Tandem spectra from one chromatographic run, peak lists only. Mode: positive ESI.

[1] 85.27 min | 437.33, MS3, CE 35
393.106 19
394.180 100
419.441 7

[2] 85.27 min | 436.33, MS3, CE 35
321.476 5
393.164 100
408.730 3
419.534 6

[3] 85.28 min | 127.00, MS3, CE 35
56.881 100

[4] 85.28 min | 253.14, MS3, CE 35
109.170 6
112.990 9
118.932 10
141.055 13
143.017 18
157.121 13
171.045 43
184.891 22
189.081 21
225.293 27
235.235 100

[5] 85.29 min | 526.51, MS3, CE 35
171.294 4
181.055 11
213.257 5
269.221 20
462.779 13
467.331 100
508.327 5

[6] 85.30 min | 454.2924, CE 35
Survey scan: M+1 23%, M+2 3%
313.326 36
314.332 41
393.286 3
436.233 99
437.266 100

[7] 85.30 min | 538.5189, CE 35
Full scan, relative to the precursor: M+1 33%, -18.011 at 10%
520.455 100

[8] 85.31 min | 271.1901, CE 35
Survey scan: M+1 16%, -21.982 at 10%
98.926 3
109.019 11
126.966 100
235.197 6
253.218 24

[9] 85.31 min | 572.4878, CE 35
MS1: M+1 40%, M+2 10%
299.136 14
300.268 11
326.657 8
327.278 44
328.405 42
355.384 21
356.291 15
383.382 21
384.194 26
384.848 4
388.159 4
412.440 10
439.456 100
511.773 3
527.162 7
555.504 6

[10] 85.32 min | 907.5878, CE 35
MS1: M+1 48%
313.111 22
436.187 19
454.277 100
564.764 8
582.664 65
744.369 4
763.846 5
834.417 3
870.947 6
888.985 8
889.767 5
905.328 3

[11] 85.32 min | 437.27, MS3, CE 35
283.366 4
338.690 3
393.092 30
394.182 100

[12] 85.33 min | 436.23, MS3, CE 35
282.397 6
313.589 3
393.207 100
418.395 7

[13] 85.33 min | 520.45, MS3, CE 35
236.236 6
264.250 100
282.306 11
490.624 5
502.458 53

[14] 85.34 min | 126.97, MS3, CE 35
56.846 100
109.071 25

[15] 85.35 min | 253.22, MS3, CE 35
125.030 5
128.735 9
143.004 5
148.719 10
157.063 15
160.930 8
163.188 9
168.789 6
184.960 32
224.967 14
235.363 100

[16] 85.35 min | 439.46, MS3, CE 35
155.053 44
165.043 46
183.217 100
211.828 28
364.985 41

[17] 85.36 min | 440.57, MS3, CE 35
136.868 13
154.997 42
156.145 28
182.859 19
183.893 56
211.057 100
212.263 28
240.505 21
384.423 38

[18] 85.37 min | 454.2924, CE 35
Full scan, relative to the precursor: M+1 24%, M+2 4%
313.306 42
393.328 5
436.193 100
437.182 42

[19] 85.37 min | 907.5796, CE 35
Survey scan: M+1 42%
436.328 7
454.274 100
582.479 30
583.697 3
599.432 7
846.793 4
898.453 4

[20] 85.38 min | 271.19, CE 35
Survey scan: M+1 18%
108.992 11
126.919 100
235.172 12
253.220 24

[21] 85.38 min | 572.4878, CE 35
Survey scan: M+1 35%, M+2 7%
299.224 21
300.115 13
327.294 100
328.407 20
355.209 23
356.310 30
383.448 43
384.352 18
411.277 23
412.724 22
439.382 90
440.433 56
472.275 3

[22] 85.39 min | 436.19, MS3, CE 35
282.483 10
313.170 6
393.221 100
418.493 4

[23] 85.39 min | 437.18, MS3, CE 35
282.340 4
283.229 13
339.443 5
393.202 92
394.207 100
418.919 8

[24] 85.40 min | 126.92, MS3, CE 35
56.868 68
109.128 100

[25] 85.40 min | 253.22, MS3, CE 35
143.143 15
169.028 27
211.137 81
217.354 39
225.074 23
235.181 100

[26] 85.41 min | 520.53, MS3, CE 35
256.454 8
264.312 100
490.571 17
502.480 35

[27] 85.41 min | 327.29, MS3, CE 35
98.771 23
127.146 30
154.957 100

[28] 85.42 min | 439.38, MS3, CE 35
122.240 23
126.904 23
136.960 10
154.927 80
182.945 34
211.172 100
213.266 31
239.081 26

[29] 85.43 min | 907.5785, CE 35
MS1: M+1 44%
436.231 11
454.251 100
564.822 24
582.597 78
744.144 7

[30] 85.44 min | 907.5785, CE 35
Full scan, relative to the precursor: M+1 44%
313.325 12
327.364 8
436.226 8
454.173 100
455.098 8
522.844 7
583.332 18
584.080 8
744.837 8

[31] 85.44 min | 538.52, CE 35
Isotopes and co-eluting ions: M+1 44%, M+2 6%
492.232 5
520.492 100

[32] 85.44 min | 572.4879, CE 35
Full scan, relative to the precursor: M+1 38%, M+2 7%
261.294 3
299.302 19
327.227 72
328.229 33
355.375 18
383.449 45
384.321 19
411.416 35
412.299 12
439.397 100

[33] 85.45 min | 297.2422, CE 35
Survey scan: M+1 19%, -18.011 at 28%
195.164 3
243.244 8
261.256 13
279.235 100

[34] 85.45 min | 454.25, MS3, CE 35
310.517 4
313.401 74
374.393 4
393.442 7
436.241 100

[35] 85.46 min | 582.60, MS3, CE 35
385.600 14
564.630 100

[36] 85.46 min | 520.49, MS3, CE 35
236.285 6
264.368 100
282.107 4
490.238 8
502.396 38

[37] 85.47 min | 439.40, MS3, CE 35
154.820 100
211.049 11

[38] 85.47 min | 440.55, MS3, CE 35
202.422 100

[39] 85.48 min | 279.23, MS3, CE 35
94.969 9
105.141 4
118.982 3
121.068 5
134.843 5
137.112 5
147.157 4
149.001 4
154.847 6
161.132 7
163.047 4
165.002 6
168.934 14
171.003 6
173.079 4
178.987 6
187.025 9
190.953 8
195.467 3
209.095 14
215.368 4
219.351 14
221.229 14
222.986 12
233.243 7
237.119 9
243.051 46
261.288 100

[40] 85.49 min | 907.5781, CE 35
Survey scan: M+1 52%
313.371 18
393.258 4
436.286 24
454.303 100
564.744 9
582.521 67
727.040 3
744.369 6
846.136 4
889.155 7

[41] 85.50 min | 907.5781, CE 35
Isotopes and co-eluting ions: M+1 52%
410.361 9
436.212 26
437.383 9
454.196 100
455.206 67
455.878 4
582.658 5
723.711 4
733.279 7
779.178 6
786.152 3
791.926 4
885.198 5
890.748 6

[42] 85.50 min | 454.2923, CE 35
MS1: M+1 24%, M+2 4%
313.379 15
314.347 46
315.319 24
437.207 100
438.276 67

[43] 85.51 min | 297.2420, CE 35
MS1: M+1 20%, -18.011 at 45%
209.135 4
227.078 4
239.207 3
243.182 7
261.233 10
279.189 100

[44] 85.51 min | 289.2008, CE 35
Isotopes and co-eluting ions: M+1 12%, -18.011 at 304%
145.093 47
149.098 21
163.025 16
201.184 24
224.931 36
253.302 16
261.172 13
271.292 100

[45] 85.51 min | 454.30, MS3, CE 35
313.364 30
393.142 3
412.684 4
436.254 100

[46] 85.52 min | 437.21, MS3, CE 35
283.344 11
393.577 36
394.325 100
419.505 7

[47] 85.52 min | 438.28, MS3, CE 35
282.918 4
394.149 14
395.212 100

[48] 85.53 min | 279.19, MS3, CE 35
95.002 7
108.975 22
118.941 7
135.190 7
137.189 9
139.164 3
149.116 6
159.012 15
161.217 7
168.915 7
183.044 10
190.993 3
203.322 20
219.378 4
223.211 9
233.152 6
237.299 6
243.198 36
251.174 14
261.189 100

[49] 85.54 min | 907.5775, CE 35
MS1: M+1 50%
313.326 13
436.095 19
454.266 100
565.903 3
582.431 9
744.747 5
845.443 4
889.939 4

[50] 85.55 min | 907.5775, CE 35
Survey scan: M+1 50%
314.118 23
437.162 7
454.187 59
455.247 100
583.639 3
698.949 5
755.334 7
833.140 3
847.010 4
850.224 5
852.443 3
862.858 4

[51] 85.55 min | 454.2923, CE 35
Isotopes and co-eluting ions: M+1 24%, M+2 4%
314.324 49
315.337 28
394.133 5
437.241 79
438.193 100

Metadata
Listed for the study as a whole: food metagenome, blank sample
Mass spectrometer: LTQ-FT (Thermo Fisher Scientific)
This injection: organism: food metagenome; food: Cheese (Parmesan)
Dataset: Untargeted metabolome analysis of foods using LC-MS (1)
